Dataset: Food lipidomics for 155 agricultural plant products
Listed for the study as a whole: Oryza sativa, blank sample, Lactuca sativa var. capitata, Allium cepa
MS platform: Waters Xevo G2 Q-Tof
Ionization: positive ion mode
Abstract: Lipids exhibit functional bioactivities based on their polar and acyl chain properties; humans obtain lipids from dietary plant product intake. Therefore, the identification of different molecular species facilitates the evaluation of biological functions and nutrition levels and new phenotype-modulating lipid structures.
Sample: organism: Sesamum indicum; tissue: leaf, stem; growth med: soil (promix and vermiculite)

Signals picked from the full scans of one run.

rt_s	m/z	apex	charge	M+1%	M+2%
616	190.956	5.8e2	-	-	-
616	891.521	2.7e2	-	-	-
616	951.835	4.8e2	-	-	-
616	1049.867	4.1e2	-	-	-
616	934.894	3.8e2	-	-	-
616	1048.917	4.3e2	-	-	-
616	167.032	4.1e2	-	-	-
616	537.438	3.2e2	-	-	-
616	155.120	3.2e2	-	-	-
617	794.772	5.0e2	-	-	-
617	894.574	3.9e2	-	-	-
617	199.174	2.9e2	-	-	-
617	714.503	2.8e2	-	-	-
617	950.822	5.0e2	-	-	-
617	536.436	4.7e2	-	-	-
617	962.914	2.9e2	-	-	-
617	758.562	2.7e2	-	-	-
617	1048.891	3.7e2	-	-	-
617	142.125	2.9e2	-	-	-
618	128.110	5.7e2	-	-	-
618	894.537	5.7e2	-	-	-
618	873.563	2.9e2	-	-	-
618	338.336	2.8e2	-	-	-
618	129.104	4.7e2	-	-	-
618	427.374	4.9e2	-	-	-
618	961.891	4.1e2	-	-	-
618	887.840	4.0e2	-	-	-
618	125.110	3.4e2	-	-	-
618	712.482	3.2e2	-	-	-
618	934.895	2.9e2	-	-	-
619	391.280	1.4e3	1	28	-
619	872.570	9.8e2	-	-	-
619	190.960	4.5e2	-	-	-
619	279.161	3.6e2	-	-	-
619	960.894	4.1e2	-	-	-
619	409.385	3.0e2	-	-	-
619	139.121	2.8e2	-	-	-
619	893.528	3.4e2	-	-	-
619	195.131	2.8e2	-	-	-
620	207.156	3.8e2	-	-	-
620	794.769	2.8e2	-	-	-
620	873.576	5.1e2	-	-	-
620	151.119	3.9e2	-	-	-
621	149.024	7.4e2	-	-	-
621	784.593	6.6e2	-	-	-
621	183.152	3.3e2	-	-	-
621	450.362	3.4e2	-	-	-
621	934.879	2.7e2	-	-	-
622	760.578	3.0e2	-	-	-
622	960.888	7.6e2	-	-	-
622	155.121	3.4e2	-	-	-
622	961.909	4.3e2	-	-	-
622	780.552	4.2e2	-	-	-
622	391.286	1.4e3	-	-	-
623	183.148	7.1e2	-	-	-
623	899.857	4.6e2	-	-	-
623	758.576	4.4e2	-	-	-
623	535.434	3.1e2	-	-	-
623	139.124	4.7e2	-	-	-
623	151.124	3.6e2	-	-	-
623	392.286	3.6e2	-	-	-
623	167.034	3.5e2	-	-	-
624	784.593	3.0e2	-	-	-
624	887.802	3.5e2	-	-	-
624	301.210	3.3e2	-	-	-
624	114.092	3.4e2	-	-	-
625	898.850	1.2e3	-	-	-
625	149.936	5.1e2	-	-	-
625	125.108	4.8e2	-	-	-
625	535.424	4.6e2	-	-	-
625	922.862	3.8e2	-	-	-
625	147.929	4.1e2	-	-	-
626	536.446	4.0e2	-	-	-
626	986.917	3.5e2	-	-	-
626	1002.932	4.1e2	-	-	-
626	139.124	3.5e2	-	-	-
626	151.121	3.3e2	-	-	-
626	940.876	3.2e2	-	-	-
626	758.580	2.9e2	-	-	-
626	986.902	3.4e2	-	-	-
626	888.844	8.9e2	-	-	-
626	960.892	6.8e2	-	-	-
626	975.692	4.6e2	-	-	-
626	900.860	4.3e2	-	-	-
626	923.887	3.2e2	-	-	-
626	155.117	3.1e2	-	-	-
626	279.157	3.1e2	-	-	-
626	977.693	3.1e2	-	-	-
627	928.859	1.1e3	1	36	-
627	927.870	8.0e2	-	-	-
627	914.852	2.9e2	-	-	-
627	960.879	5.6e2	-	-	-
628	190.959	8.3e2	-	-	-
628	171.145	6.3e2	-	-	-
628	392.287	3.3e2	-	-	-
628	1278.126	2.7e2	-	-	-
628	927.852	6.9e2	-	-	-
628	128.105	3.6e2	-	-	-
628	872.573	1.1e3	-	-	-
628	190.956	6.2e2	-	-	-
628	167.036	3.4e2	-	-	-
628	977.710	7.2e2	-	-	-
628	976.707	3.1e2	-	-	-
628	922.886	3.0e2	-	-	-
629	913.832	5.0e2	-	-	-
629	1445.098	5.8e2	-	-	-
629	928.867	5.5e2	-	-	-
629	893.551	4.4e2	-	-	-
629	535.430	3.0e2	-	-	-
629	170.128	9.6e2	-	-	-
629	929.894	3.9e2	-	-	-
629	149.931	9.7e2	-	-	-
629	183.153	3.0e2	-	-	-
630	987.920	3.4e2	-	-	-
630	690.510	3.0e2	-	-	-
630	391.284	1.3e3	-	-	-
630	949.898	3.5e2	-	-	-
630	129.107	3.4e2	-	-	-
630	986.906	3.3e2	-	-	-
630	780.552	2.9e2	-	-	-
630	922.854	5.2e2	-	-	-
631	948.887	3.4e2	-	-	-
631	977.694	2.7e2	-	-	-
631	188.954	5.7e2	-	-	-
631	893.536	4.9e2	-	-	-
631	913.857	4.4e2	-	-	-
631	171.149	3.4e2	-	-	-
631	1446.099	2.9e2	-	-	-
631	873.567	3.2e2	-	-	-
631	167.032	3.8e2	-	-	-
632	537.433	4.4e2	-	-	-
632	171.154	4.3e2	-	-	-
632	279.158	3.8e2	-	-	-
632	758.553	3.5e2	-	-	-
632	886.825	1.1e3	-	-	-
632	190.960	5.7e2	-	-	-
632	1445.121	2.8e2	-	-	-
632	279.162	2.7e2	-	-	-
632	147.931	8.9e2	-	-	-
632	427.376	5.2e2	-	-	-
632	301.217	3.3e2	-	-	-
632	948.904	3.1e2	-	-	-
633	392.295	4.6e2	-	-	-
633	938.813	4.5e2	-	-	-
633	151.122	3.8e2	-	-	-
633	188.962	7.2e2	-	-	-
633	780.546	4.1e2	-	-	-
633	207.160	4.1e2	-	-	-
633	128.107	5.8e2	-	-	-
633	893.517	4.0e2	-	-	-
633	199.171	3.1e2	-	-	-
633	872.569	9.6e2	-	-	-
633	1444.085	3.0e2	-	-	-
634	155.117	5.3e2	-	-	-
634	873.581	3.6e2	-	-	-
634	301.223	4.8e2	-	-	-
634	114.089	3.5e2	-	-	-
635	183.150	1.1e3	-	-	-
635	190.951	3.6e2	-	-	-
635	149.025	5.8e2	-	-	-
635	427.383	4.6e2	-	-	-
636	936.892	3.8e2	-	-	-
636	953.901	7.5e2	-	-	-
636	149.934	5.8e2	-	-	-
636	893.530	4.8e2	-	-	-
636	955.907	4.6e2	-	-	-
636	758.566	2.8e2	-	-	-
636	954.920	7.9e2	-	-	-
637	169.136	7.0e2	-	-	-
637	139.124	4.5e2	-	-	-
637	125.107	4.4e2	-	-	-
637	982.915	3.8e2	1	52	-
638	190.958	7.5e2	-	-	-
638	171.150	3.2e2	-	-	-
638	536.427	4.7e2	-	-	-
638	891.520	3.4e2	-	-	-
638	111.093	7.7e2	-	-	-
638	219.172	3.6e2	-	-	-
638	155.119	3.2e2	-	-	-
639	188.958	7.2e2	-	-	-
639	125.113	3.1e2	-	-	-
639	955.910	8.5e2	-	-	-
639	114.092	4.0e2	-	-	-
639	918.843	3.0e2	-	-	-
639	169.133	8.9e2	-	-	-
640	954.909	1.3e3	-	-	-
640	170.130	1.1e3	-	-	-
640	149.024	8.1e2	-	-	-
640	940.906	5.3e2	-	-	-
640	139.123	3.8e2	-	-	-
640	873.595	3.8e2	-	-	-
640	392.284	3.6e2	-	-	-
640	918.811	3.4e2	-	-	-
640	917.822	4.8e2	-	-	-
640	936.883	5.1e2	-	-	-
640	940.892	5.0e2	1	68	25
640	171.138	5.0e2	-	-	-
640	1029.966	3.0e2	-	-	-
640	891.508	2.8e2	-	-	-
640	617.625	2.7e2	-	-	-
